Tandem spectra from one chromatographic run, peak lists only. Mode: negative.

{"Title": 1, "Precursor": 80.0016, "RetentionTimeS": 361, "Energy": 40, "masses": [53.156, 77.594, 80.002], "heights": [29, 25, 999]}

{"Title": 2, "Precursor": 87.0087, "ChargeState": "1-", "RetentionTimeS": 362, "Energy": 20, "masses": [53.511, 87.009], "heights": [97, 999]}

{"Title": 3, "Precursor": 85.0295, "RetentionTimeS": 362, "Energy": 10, "masses": [55.033, 58.928, 85.030], "heights": [84, 80, 999]}

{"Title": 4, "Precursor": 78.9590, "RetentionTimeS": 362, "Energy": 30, "masses": [78.959], "heights": [999]}

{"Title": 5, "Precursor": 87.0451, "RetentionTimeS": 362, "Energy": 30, "masses": [87.009, 87.045], "heights": [999, 322]}

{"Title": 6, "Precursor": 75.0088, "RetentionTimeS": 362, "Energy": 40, "masses": [52.719, 63.583, 68.568, 75.009], "heights": [79, 85, 78, 999]}

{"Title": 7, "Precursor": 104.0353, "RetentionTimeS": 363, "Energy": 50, "masses": [58.089, 74.025, 104.036], "heights": [571, 795, 999]}

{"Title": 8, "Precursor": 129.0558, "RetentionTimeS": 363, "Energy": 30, "masses": [85.030], "heights": [999]}

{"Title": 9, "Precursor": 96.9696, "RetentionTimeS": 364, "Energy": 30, "masses": [78.959, 96.970], "heights": [999, 657]}

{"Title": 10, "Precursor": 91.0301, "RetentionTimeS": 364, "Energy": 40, "masses": [50.004, 91.030], "heights": [287, 999]}

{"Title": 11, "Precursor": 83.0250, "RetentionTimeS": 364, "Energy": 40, "masses": [52.920, 63.286, 72.822, 83.025], "heights": [62, 51, 54, 999]}

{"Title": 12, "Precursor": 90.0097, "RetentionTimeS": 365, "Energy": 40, "masses": [51.631, 67.358, 70.384, 90.010], "heights": [54, 57, 63, 999]}

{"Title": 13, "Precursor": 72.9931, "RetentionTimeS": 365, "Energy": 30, "masses": [71.096, 72.993], "heights": [29, 999]}

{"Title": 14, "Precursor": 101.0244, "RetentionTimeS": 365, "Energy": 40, "masses": [73.030, 101.025], "heights": [999, 556]}

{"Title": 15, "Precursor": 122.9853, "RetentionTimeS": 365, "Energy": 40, "masses": [78.959, 122.985], "heights": [306, 999]}

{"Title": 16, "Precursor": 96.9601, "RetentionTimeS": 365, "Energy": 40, "masses": [78.959, 96.960], "heights": [999, 81]}

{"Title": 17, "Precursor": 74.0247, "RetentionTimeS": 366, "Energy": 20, "masses": [55.474, 71.758, 74.025], "heights": [17, 18, 999]}

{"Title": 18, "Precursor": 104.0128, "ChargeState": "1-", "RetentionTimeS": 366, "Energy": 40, "masses": [53.655, 74.025, 82.720, 84.280, 104.013], "heights": [65, 78, 60, 59, 999]}

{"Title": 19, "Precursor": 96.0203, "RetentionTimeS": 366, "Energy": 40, "masses": [68.014, 69.010, 78.959, 81.114, 96.020], "heights": [51, 28, 526, 21, 999]}

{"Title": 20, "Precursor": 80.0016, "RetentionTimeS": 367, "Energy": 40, "masses": [50.149, 50.856, 54.463, 72.041, 72.282, 80.002], "heights": [25, 25, 25, 25, 28, 999]}

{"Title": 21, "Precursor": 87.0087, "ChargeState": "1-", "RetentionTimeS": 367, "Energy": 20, "masses": [52.188, 87.009], "heights": [112, 999]}

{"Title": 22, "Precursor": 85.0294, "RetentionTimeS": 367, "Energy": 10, "masses": [84.991, 85.004, 85.030], "heights": [793, 999, 181]}

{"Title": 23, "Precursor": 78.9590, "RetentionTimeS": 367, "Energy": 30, "masses": [78.919, 78.959, 79.018], "heights": [19, 999, 6]}

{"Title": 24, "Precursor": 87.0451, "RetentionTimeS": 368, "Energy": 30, "masses": [58.189, 87.045], "heights": [356, 999]}

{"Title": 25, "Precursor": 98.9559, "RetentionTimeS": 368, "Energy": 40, "masses": [59.014, 80.963, 81.953, 98.956], "heights": [18, 5, 26, 999]}

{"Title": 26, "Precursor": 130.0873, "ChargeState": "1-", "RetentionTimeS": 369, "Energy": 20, "masses": [79.620, 130.088], "heights": [12, 999]}

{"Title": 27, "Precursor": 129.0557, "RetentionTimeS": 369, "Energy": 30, "masses": [51.450, 68.629, 85.030, 118.615], "heights": [130, 129, 999, 151]}

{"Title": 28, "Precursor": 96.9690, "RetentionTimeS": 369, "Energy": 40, "masses": [78.959, 79.957], "heights": [695, 999]}

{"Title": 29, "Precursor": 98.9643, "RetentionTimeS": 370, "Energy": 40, "masses": [59.014, 81.953, 98.964], "heights": [43, 148, 999]}

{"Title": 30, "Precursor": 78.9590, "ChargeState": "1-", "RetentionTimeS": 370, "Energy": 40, "masses": [57.401, 57.597, 72.023], "heights": [882, 923, 999]}

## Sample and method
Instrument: Thermo Orbitrap Exploris 120
Run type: pooled QC
Run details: material: Tumor cells; chromatography: HILIC; Atlantis Premier BEH Z-HILIC Column (2.1 × 100 mm, 1.7 μm)
Study: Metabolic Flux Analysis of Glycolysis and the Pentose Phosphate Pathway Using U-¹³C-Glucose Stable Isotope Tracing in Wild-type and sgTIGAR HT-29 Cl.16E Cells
